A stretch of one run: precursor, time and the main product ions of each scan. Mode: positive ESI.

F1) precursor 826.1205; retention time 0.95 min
144.0665|42
144.0820|35
188.0449|35
188.0714|258
189.0715|37
203.0560|115
205.0969|498
206.1035|102
289.9406|59
316.1870|35
402.8798|32
413.9854|39
425.9477|35
454.0231|35
540.0151|57
621.9566|80
622.0256|1000
623.0222|109
624.0379|39
634.1064|33
653.4514|44
656.0521|44
683.6010|35
754.8925|44
760.9963|43
772.0022|39
784.5665|48
791.4465|34

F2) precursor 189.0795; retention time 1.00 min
117.0572|50
118.0637|381
125.0961|61
142.0661|162
143.0731|48
144.0607|50
144.0800|340
146.0601|1000
147.0651|110
155.0595|48
170.0573|50
175.1133|45
189.0801|76

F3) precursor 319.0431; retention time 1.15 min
86.0937|44
130.0641|595
143.0734|268
144.0739|52
145.0732|169
146.0865|58
148.0753|112
149.0578|43
158.0576|65
167.0459|44
172.0610|43
178.0427|199
179.9055|50
180.0142|50
180.0400|120
198.9577|52
221.0471|155
224.0630|63
243.0944|54
256.9881|80
257.0238|973
258.0042|52
259.0211|1000
260.0273|183
267.0645|54
269.1575|47
271.7672|60
311.9025|46

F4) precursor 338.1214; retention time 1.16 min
118.9995|272
130.0426|243
130.0667|1000
135.0585|184
170.9647|379
176.0773|417
190.0192|175
191.0287|233
193.1014|184
229.0365|262
233.0045|349
250.9943|214
257.2459|184
266.1174|194
273.0233|379
276.9872|272
295.9742|194
302.0980|175
304.2186|165
309.0285|223
310.8886|184
314.8671|204
314.9817|349
322.9820|204
329.0978|214

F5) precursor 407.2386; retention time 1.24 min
98.0599|203
116.0686|261
126.0535|973
152.0296|113
159.0573|149
159.0798|158
195.1065|176
197.1254|117
198.1254|117
213.1263|1000
229.0774|108
236.9095|108
237.1338|144
244.0834|126
268.1165|113
282.1205|135
303.0818|153
310.1212|162
310.1746|604
311.1782|338
314.1710|117
321.2163|185
334.9992|149
337.2032|117
355.2224|131
359.2513|171
389.6693|176
398.9503|126

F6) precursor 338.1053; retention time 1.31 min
141.9696|74
143.9807|111
153.1061|97
156.9805|83
170.9956|83
171.0814|93
176.9776|106
195.9633|111
214.0818|130
241.0173|116
245.0550|83
251.0446|83
252.9886|111
258.0331|88
266.9737|116
270.9196|102
274.8897|97
277.0620|74
288.1281|106
298.1022|111
313.1960|88
331.2171|143
336.2725|74
338.1100|1000

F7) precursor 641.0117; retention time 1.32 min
245.0336|229
248.9847|271
279.1591|250
296.8815|333
318.9371|208
321.9640|479
333.1547|281
348.0080|260
357.0510|302
378.8553|219
393.1079|229
410.8221|260
411.9624|229
428.3017|260
437.9769|208
495.3535|323
504.3976|250
543.3552|219
575.9713|365
583.5429|208
595.0496|240
595.4534|302
601.9595|250
602.0380|260
631.3936|333
637.4627|333
639.2201|302
641.0037|1000

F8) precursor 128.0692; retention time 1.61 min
97.0258|524
99.0435|333
100.9897|365
105.9635|333
109.9900|270
110.0087|317
128.0677|1000

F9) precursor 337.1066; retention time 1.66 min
117.0757|22
130.0658|166
130.9992|19
177.0123|33
189.1380|25
194.0293|26
209.0194|26
213.1197|18
219.0153|17
229.1089|22
241.9879|16
256.0499|34
257.1167|22
263.0157|21
272.9363|15
281.8717|18
289.0327|18
290.1157|19
293.0326|26
293.1321|22
294.9386|21
301.0261|21
317.1830|15
329.6712|19
333.9459|17
334.8389|15
335.0655|54
337.1054|1000

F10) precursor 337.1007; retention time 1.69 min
81.0297|204
86.0895|129
130.0656|1000
144.0435|143
146.0629|129
176.0933|163
176.9957|170
192.0885|136
208.0109|150
209.0789|150
215.0257|122
231.0130|238
257.0176|156
257.1180|190
265.1650|136
266.0608|163
271.9896|150
277.0844|211
279.1006|252
290.0329|190
291.1989|129
309.1250|156
326.9476|252
331.2183|150
335.0714|360
335.1011|252
335.2251|129
335.2997|170

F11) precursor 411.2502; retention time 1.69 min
98.0595|63
126.0544|122
167.1170|75
195.1128|96
213.1252|25
215.1391|402
216.1416|66
310.1759|31
312.1918|455
313.1949|76
409.2445|1000
411.2510|64

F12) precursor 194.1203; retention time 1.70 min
132.0302|75
134.0823|57
135.0182|55
135.0449|141
136.9349|62
142.0321|46
142.9781|42
152.0832|64
153.0559|51
168.0279|108
170.9702|46
181.0680|35
188.9763|48
194.1167|1000

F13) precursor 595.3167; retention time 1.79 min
127.0507|109
147.0468|77
169.0884|131
204.0736|103
225.9255|74
253.1378|74
256.1022|70
288.1255|263
307.7847|83
355.0448|77
355.2217|70
360.2597|70
411.4869|103
418.0204|83
427.4992|109
442.0269|77
445.8531|77
459.4770|112
461.4534|154
467.0808|96
482.2220|381
483.2279|106
485.5793|83
508.9621|138
509.1688|80
519.9363|74
546.9017|80
595.3131|1000

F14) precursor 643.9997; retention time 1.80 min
230.9917|90
275.9583|67
314.0361|106
341.7657|83
349.8615|96
358.8577|96
366.0187|74
368.9959|77
373.9672|80
380.0391|93
417.7587|115
420.9819|106
429.0132|83
431.0655|119
436.1212|74
476.9085|96
493.1950|103
508.1609|93
534.2935|70
541.9929|112
582.0298|96
591.7079|90
595.9488|70
603.0103|160
611.6227|74
641.0145|224
641.5044|189
644.0090|1000

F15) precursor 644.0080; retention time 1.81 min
204.0464|35
231.0656|77
247.9362|37
248.9861|37
254.9272|44
265.9459|52
269.9349|50
283.0971|37
293.0156|35
299.0548|39
323.8945|53
341.1711|35
345.1049|48
350.8709|53
351.9458|37
375.8743|40
450.4348|40
476.9259|68
485.1885|37
494.0410|35
547.1019|39
562.2725|39
593.4514|39
599.5121|52
602.0204|79
602.3026|63
640.9989|221
644.0120|1000

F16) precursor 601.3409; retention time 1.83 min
98.0611|172
126.0388|91
209.0076|82
213.1258|372
219.0644|88
240.0158|115
271.1226|88
282.0871|76
293.1866|82
299.9507|94
310.1789|136
321.0038|88
330.9572|100
335.1675|85
337.2153|121
344.9915|82
376.8986|73
405.1833|73
407.2320|299
408.2395|142
437.0729|121
440.3885|100
454.0907|76
504.2740|236
538.0563|82
547.2886|103
574.0468|79
601.3331|1000

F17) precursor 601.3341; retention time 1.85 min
97.0639|80
127.0529|108
213.1244|245
214.1375|137
227.1005|83
241.9724|83
253.0796|80
264.1537|73
277.0332|89
291.1451|99
292.1626|99
303.1288|105
305.0438|89
309.0657|86
310.0204|76
310.1757|258
313.0846|118
314.0643|111
337.1486|70
407.2298|522
408.2283|134
409.2380|73
417.8034|80
433.0437|89
460.1556|89
468.2297|108
507.1165|73
601.3290|1000

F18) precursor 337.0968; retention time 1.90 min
99.0952|306
102.0788|271
109.0305|306
130.0656|1000
144.0797|247
152.0722|294
170.0116|271
172.9535|223
183.0353|294
184.0484|376
200.0547|282
230.2110|259
233.0661|424
248.0304|376
256.0157|247
256.0733|247
264.8320|223
279.0801|329
293.0967|318
313.9005|271
317.1763|294
321.7218|271
324.0692|459
326.9129|365
331.2122|306
332.2278|235
335.0985|235
335.1891|353

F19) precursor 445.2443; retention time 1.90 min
122.0257|322
130.9307|274
131.0465|250
149.0090|262
154.0867|262
167.0238|310
202.9633|298
203.0974|1000
232.9955|345
245.1308|941
252.9293|250
270.0306|381
273.9478|286
291.0424|345
299.1600|250
300.1511|429
301.1538|393
310.1790|262
325.1134|452
326.9474|298
334.1293|298
361.0361|286
364.0912|298
398.9659|333
402.2556|274
415.0193|333
420.0039|286
443.3234|274

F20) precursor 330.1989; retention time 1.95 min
85.0280|204
86.0969|613
120.0778|387
126.0530|859
127.0841|190
129.1406|190
149.0636|338
156.0790|1000
183.1214|296
183.1463|662
184.1506|260
187.1203|232
195.1172|275
209.1361|225
211.1428|774
213.1228|331
224.1285|465
225.1293|352
229.0597|197
252.1361|310
255.1420|373
259.0885|197
274.1170|260
274.1549|613
287.7274|197
310.1794|345
312.1935|486
330.1992|803

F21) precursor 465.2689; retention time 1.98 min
84.0261|55
112.9901|55
126.0394|94
126.0914|655
127.0941|191
130.9954|57
140.0652|59
196.1115|62
212.0367|70
223.1501|70
231.8907|70
233.0009|62
236.0333|73
253.1661|55
253.9652|77
254.1113|53
266.1212|75
349.0928|59
352.0640|66
378.1496|53
395.9156|66
398.1538|57
407.4181|55
411.9662|64
424.7182|79
443.9052|88
445.4576|77
465.2704|1000

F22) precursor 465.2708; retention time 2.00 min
75.0445|50
126.0916|1000
127.0876|151
171.0759|43
179.0446|53
204.9718|54
219.0435|69
225.9950|43
239.0079|53
241.0388|43
247.8394|43
251.1329|56
288.8615|48
303.1909|75
303.8723|51
327.8907|62
342.6550|43
388.9014|48
393.1817|54
399.4875|51
402.8649|72
409.6743|48
420.2570|53
443.2258|48
443.2989|51
445.2445|56
458.2626|56
465.2705|856

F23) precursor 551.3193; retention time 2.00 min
84.0424|74
140.0709|121
183.1529|171
195.1154|82
200.1322|74
204.0953|147
211.1405|103
213.1203|74
217.0702|85
226.1188|129
227.1303|112
228.1078|94
244.1282|185
261.1581|79
277.1655|74
296.9731|85
323.1653|115
336.1395|94
341.1515|79
341.1917|82
366.8006|100
377.1402|76
389.6523|79
396.9742|100
438.2366|303
471.2448|85
485.5847|82
551.3207|1000

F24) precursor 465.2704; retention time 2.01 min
88.0357|32
125.0254|38
126.0901|798
126.1502|53
127.0505|42
185.9840|36
186.1231|41
214.0051|46
224.1515|56
240.0417|39
251.1404|76
252.9468|32
282.0220|39
282.9580|39
319.0425|36
334.1799|36
343.1311|41
360.2512|33
368.2815|55
408.9893|58
409.4488|41
430.1781|53
444.1624|33
446.1631|33
448.2073|42
454.1951|46
457.5194|42
465.2716|1000

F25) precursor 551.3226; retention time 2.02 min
112.0430|70
138.0540|93
181.0488|63
183.1490|139
184.1545|60
195.0708|74
211.1452|165
212.1452|70
214.1524|70
216.1251|63
226.1202|278
231.1334|95
249.1187|60
261.1616|88
281.8633|70
308.1593|63
323.1677|67
324.1752|100
337.1023|70
341.1815|250
386.9691|65
433.1632|86
438.2366|369
439.1922|72
439.2310|118
498.1743|65
535.2665|74
551.3207|1000

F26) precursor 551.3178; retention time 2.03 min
75.0430|40
135.0853|33
142.0480|33
183.1523|128
198.1243|55
211.1367|109
226.1208|104
230.1210|33
244.1316|50
261.9885|35
262.3170|34
305.1588|34
323.1703|40
339.2231|54
341.1825|168
344.1893|57
350.1712|54
436.2622|96
437.2603|82
438.2348|245
439.2402|45
440.2352|43
511.6865|41
513.6256|37
515.1446|34
532.2795|34
549.2092|39
551.3174|1000

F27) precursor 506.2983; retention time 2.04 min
98.0598|29
126.0550|128
126.1438|30
147.0332|30
162.0564|34
195.0966|45
207.1245|30
215.1364|226
216.1466|28
312.1939|451
313.1947|53
341.2349|27
366.1357|27
370.9781|28
387.1393|25
394.3863|26
409.2552|104
410.2737|26
429.9876|31
439.9914|30
450.5264|28
458.5068|64
461.1199|25
478.0878|33
504.1456|29
504.2358|45
504.2789|55
506.2967|1000

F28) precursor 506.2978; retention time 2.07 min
98.0596|18
126.0557|123
177.0505|18
195.1129|37
203.1064|21
205.1332|17
213.1120|21
215.1406|209
216.1440|29
229.1268|20
279.0306|18
294.1747|20
310.1767|24
311.1882|18
312.1937|249
313.1953|64
369.1146|20
390.8314|17
390.8671|17
409.2456|137
410.2439|34
411.2610|27
427.9781|21
468.3029|19
484.2429|17
504.2379|21
504.2826|61
506.2997|1000

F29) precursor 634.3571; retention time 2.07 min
126.0556|111
156.0893|64
171.1027|55
180.1169|72
181.0987|95
195.1092|52
198.1239|145
204.0829|60
208.1109|105
209.0943|298
215.1395|221
241.9941|50
260.1430|52
306.1460|87
311.9837|61
312.1924|298
313.1925|58
323.1026|48
409.2392|509
410.2422|132
505.9441|48
535.2582|50
554.1525|48
560.1968|48
594.1176|50
616.3328|119
617.3401|98
634.3522|1000

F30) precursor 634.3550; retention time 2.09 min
126.0581|60
129.0670|42
180.0622|30
180.1190|101
181.0971|75
195.1152|91
198.1282|89
204.0814|31
208.1090|61
209.0909|180
215.1409|212
260.1344|50
306.1458|54
312.1917|138
313.2036|40
323.1728|60
375.2064|35
403.2105|31
409.2434|591
410.2499|148
438.4875|30
479.9216|30
599.3214|38
616.3440|157
617.3489|104
618.3469|47
619.3393|35
634.3582|1000

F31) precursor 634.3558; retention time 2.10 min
138.0675|33
151.1202|33
181.1000|85
196.1144|31
198.1241|67
205.8585|30
208.1082|105
209.0930|239
215.1411|199
216.1464|32
306.1435|77
312.1595|37
312.1911|310
313.1968|50
323.1747|77
409.1594|33
409.2427|521
410.2510|133
411.2481|57
415.1824|42
421.2187|29
506.3033|30
599.3093|27
616.3443|121
617.3425|126
618.3419|28
622.0228|29
634.3576|1000

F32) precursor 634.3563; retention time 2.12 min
126.0504|35
130.0348|35
138.0524|36
180.1116|48
181.0986|87
198.1189|51
208.1142|64
209.0943|188
210.0991|42
215.1396|247
216.1340|55
226.1203|70
287.9810|35
306.1433|71
307.1474|41
312.1939|220
313.1967|52
314.1945|38
323.1695|87
366.9966|38
403.2043|35
409.2430|519
410.2466|131
446.1323|41
616.3484|152
617.3403|152
618.3301|52
634.3572|1000

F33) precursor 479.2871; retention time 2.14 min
86.0582|62
98.0601|132
99.0576|79
120.0775|60
126.0547|211
136.0692|75
142.1233|697
157.0755|60
161.0122|81
171.0701|66
195.1126|158
206.0281|109
213.1257|559
214.1284|98
223.0490|98
239.1716|117
255.0419|83
267.1745|141
310.0930|70
310.1725|514
311.1772|115
335.2365|68
337.1025|66
409.1512|64
430.0021|70
455.0283|92
462.2578|62
479.2895|1000

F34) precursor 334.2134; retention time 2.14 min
99.9859|66
119.0461|157
123.0810|87
140.0654|57
143.0816|90
147.0442|226
149.0634|220
176.9762|54
187.1012|75
204.0970|256
205.1079|145
222.0456|63
227.1801|99
259.0193|72
260.0639|123
264.0746|60
264.1204|57
275.0694|75
275.1710|63
287.1079|66
314.1953|51
315.1297|69
317.1375|63
317.1851|247
318.1589|84
330.9138|84
332.0933|54
334.2166|1000

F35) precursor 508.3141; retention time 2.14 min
86.0971|76
126.0548|208
135.0436|68
169.1111|117
169.1322|176
170.1155|76
190.0853|73
195.1141|71
197.1312|78
215.1405|548
217.9800|66
226.9709|81
312.1912|1000
313.1956|169
324.1457|83
354.1283|71
372.0503|78
409.2400|340
410.2523|262
426.3863|73
442.2287|78
446.2054|71
456.9246|68
499.5758|88
505.6041|78
506.1834|73
506.2969|621
508.3125|602

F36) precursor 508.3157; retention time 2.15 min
75.0413|51
98.0579|60
126.0552|137
147.0576|57
169.1319|181
180.2272|79
195.1129|69
197.1262|195
215.1408|538
247.9677|45
294.1824|58
311.1427|71
312.1394|48
312.1929|643
313.1878|109
318.0575|57
359.4321|45
363.6529|48
397.9921|64
409.2431|427
410.2513|93
421.9579|47
429.1712|63
437.7542|71
442.4547|47
506.2115|90
506.2954|281
508.3151|1000

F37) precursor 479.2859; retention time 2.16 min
98.0613|158
116.0688|86
142.1220|428
143.1223|59
145.0359|54
195.1118|101
196.1113|92
206.0197|50
213.0934|50
213.1235|471
214.1264|61
234.1452|50
239.1785|169
240.1679|67
257.0189|65
267.1432|59
267.1734|230
268.1678|137
278.0956|54
310.1758|727
311.1824|227
341.1472|67
345.6850|67
398.0949|72
417.1240|68
428.1303|54
477.1006|58
479.2879|1000

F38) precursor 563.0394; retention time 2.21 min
155.0868|36
157.0108|29
232.9354|30
252.9322|27
258.9913|28
268.9577|31
271.0294|55
284.1388|28
293.0128|1000
293.1400|38
294.0213|131
295.0103|121
299.0170|34
311.0193|65
326.9906|27
327.1556|46
345.0004|45
363.0090|61
368.0262|38
388.9882|34
423.2672|64
442.6841|31
443.1012|32
449.1929|30
461.1941|32
462.0090|30
527.1278|28
539.9138|29

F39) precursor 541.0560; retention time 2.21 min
87.0422|42
108.0471|39
156.0101|481
157.0130|46
158.0065|73
256.0519|42
271.0318|1000
272.0319|220
273.0296|278
346.0173|39
347.0025|67
363.0178|39
365.0175|42
371.0634|47
377.0154|42
377.4633|46
387.0443|46
401.0312|52
413.9873|47
447.2137|47
450.0060|49
465.4433|39
465.9916|39
482.8289|50
503.9949|42
515.0040|47
517.9563|42
539.3270|44

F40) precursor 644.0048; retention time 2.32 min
138.0591|63
149.0141|49
179.0676|90
187.0805|63
220.1072|51
223.0222|67
243.9421|84
259.1035|61
288.9744|53
306.0273|53
378.1429|61
383.0399|51
439.1275|55
447.0471|69
472.0397|59
485.1477|51
501.5057|49
505.4234|53
532.1331|49
566.7205|57
575.0206|67
584.2197|61
589.7923|49
601.2061|61
602.0230|104
622.0226|63
641.0085|127
644.0123|1000

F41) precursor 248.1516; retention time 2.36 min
91.1162|78
98.0967|75
100.0733|78
107.0455|156
110.0956|121
112.1139|63
113.0737|210
118.0832|147
119.0538|242
120.0478|66
124.0847|84
129.1331|75
146.0358|66
154.1487|138
155.1163|476
156.1217|109
179.0862|107
191.0203|69
198.0517|118
205.1257|158
209.0352|81
220.0418|75
225.0948|389
226.0200|92
226.0975|118
227.1476|173
229.2038|202
248.1522|1000

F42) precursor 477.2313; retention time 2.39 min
91.0391|38
95.0475|32
105.0367|34
110.0713|35
126.0534|32
142.1235|97
143.1284|37
165.0608|57
213.1196|88
217.0428|32
231.0991|33
237.0304|74
239.0812|45
271.0836|42
280.0457|51
282.9390|42
287.9722|53
310.1696|37
320.1854|43
329.0842|43
351.7051|34
382.0029|53
387.2779|35
408.1322|37
421.4935|46
442.2397|41
475.2175|38
477.2293|1000

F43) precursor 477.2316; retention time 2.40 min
86.0882|29
113.1091|38
122.0612|37
129.0991|36
140.0646|28
142.1238|25
147.0477|39
235.8707|32
245.1280|25
250.9214|30
257.0202|26
285.1310|29
290.7590|41
293.0017|36
302.9989|36
307.9892|33
310.1730|26
311.1772|57
319.1457|30
368.1230|25
375.0171|25
392.9715|26
403.7067|28
413.0132|34
441.7335|26
457.2274|33
475.1870|30
477.2333|1000

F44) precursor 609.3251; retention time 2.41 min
118.0709|60
119.0434|56
127.0869|458
128.0963|63
155.0826|364
165.0288|62
183.1494|77
195.1132|92
220.0360|58
224.1338|71
225.1378|54
229.1550|263
230.1588|83
231.1591|54
252.1375|233
253.1488|54
254.9958|63
301.1362|71
303.0454|98
335.1281|54
381.1773|269
382.0902|56
440.5365|69
441.1094|60
546.0748|73
561.2031|71
607.3364|58
609.3251|1000

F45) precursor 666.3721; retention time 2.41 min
178.1221|348
179.1294|137
195.1117|116
196.1331|222
213.1228|367
214.1478|261
232.1549|346
275.1762|427
283.2007|108
286.2769|119
293.1832|119
303.1685|369
310.1746|591
337.1382|106
339.1919|177
340.2024|121
407.2251|367
408.2359|216
520.3235|108
595.5969|98
612.3467|419
613.3427|182
622.0309|293
630.2398|113
630.3494|480
631.3509|116
648.3657|248
666.3658|1000

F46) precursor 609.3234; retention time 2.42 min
97.0278|104
118.0587|101
118.0839|104
127.0853|98
128.0870|187
142.1254|110
155.0824|517
162.9282|147
183.0825|86
189.0494|95
227.1034|196
229.1568|370
239.0991|138
252.1326|122
253.1325|177
268.1768|135
300.1474|138
376.9364|86
381.1852|278
389.4402|119
443.0063|89
465.0880|89
479.0445|98
505.5554|86
571.5325|98
607.2244|153
607.3414|211
609.3251|1000

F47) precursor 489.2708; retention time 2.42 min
110.0655|144
155.1206|517
162.0542|129
181.0556|129
183.1481|196
198.1609|148
211.1445|407
212.1752|201
225.0879|129
229.2127|172
237.0847|268
251.0643|187
265.0569|158
265.0867|498
279.1331|727
280.1330|172
304.1393|139
311.1866|129
318.0809|201
348.1461|201
376.1913|531
377.2054|172
421.1809|139
422.2004|148
443.0459|124
471.2584|139
487.6848|201
489.2665|1000

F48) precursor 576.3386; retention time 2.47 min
98.0610|67
116.0773|82
126.0578|229
127.0480|57
139.1313|73
142.1226|415
195.0928|52
207.0721|75
213.0715|52
213.1237|524
231.0230|61
267.1685|140
276.9290|59
310.1761|277
311.1889|63
331.2109|57
407.2326|474
408.2300|82
410.9263|52
435.1090|54
442.1098|54
462.6834|63
463.1180|65
496.8828|69
528.1552|57
535.6100|61
550.0960|63
576.3386|1000

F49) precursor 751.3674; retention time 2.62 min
126.0562|56
138.0549|544
144.0645|63
168.0661|297
169.0665|60
171.1115|62
181.0963|135
186.0761|171
199.1069|54
204.0873|613
205.0867|75
228.1310|51
294.1774|89
312.1850|61
351.9750|36
366.1391|1000
367.1440|109
426.2373|44
520.3429|41
542.8107|35
545.2924|354
546.2977|89
589.3041|38
589.8055|39
595.9669|34
604.1805|35
670.3490|79
670.8463|50

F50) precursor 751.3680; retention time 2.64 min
126.0565|218
138.0542|814
139.0574|80
144.0650|107
168.0638|430
171.1147|73
181.0992|144
186.0761|234
199.0753|62
199.1109|182
204.0866|600
217.0837|66
227.1765|133
228.1340|71
276.9468|61
294.1769|97
347.1930|90
366.1387|1000
367.1390|326
426.2423|111
476.1975|62
538.3601|73
544.2962|73
545.2962|438
546.2946|97
589.8096|142
608.7778|61
670.3416|206

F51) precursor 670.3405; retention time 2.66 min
126.0560|234
138.0549|349
144.0637|121
168.0631|115
171.1155|102
178.1252|150
186.0719|172
195.1161|179
204.0880|1000
205.0864|155
214.1422|309
215.1372|358
275.1800|216
293.1793|104
303.1713|201
311.2054|113
312.1942|322
339.1950|113
409.2369|130
545.2909|150
553.5916|106
614.3511|192
615.3603|214
622.0270|108
632.3697|137
650.3721|230
651.3805|170
668.3880|596

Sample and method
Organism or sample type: Homo sapiens
Instrument: impact
Extract: ethanol-water (9:1)
Time: day 12
Material: feces
Clinical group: healthy
Method: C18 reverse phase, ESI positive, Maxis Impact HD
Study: Malawi Legume Study
Tags: Stool, metabolomics
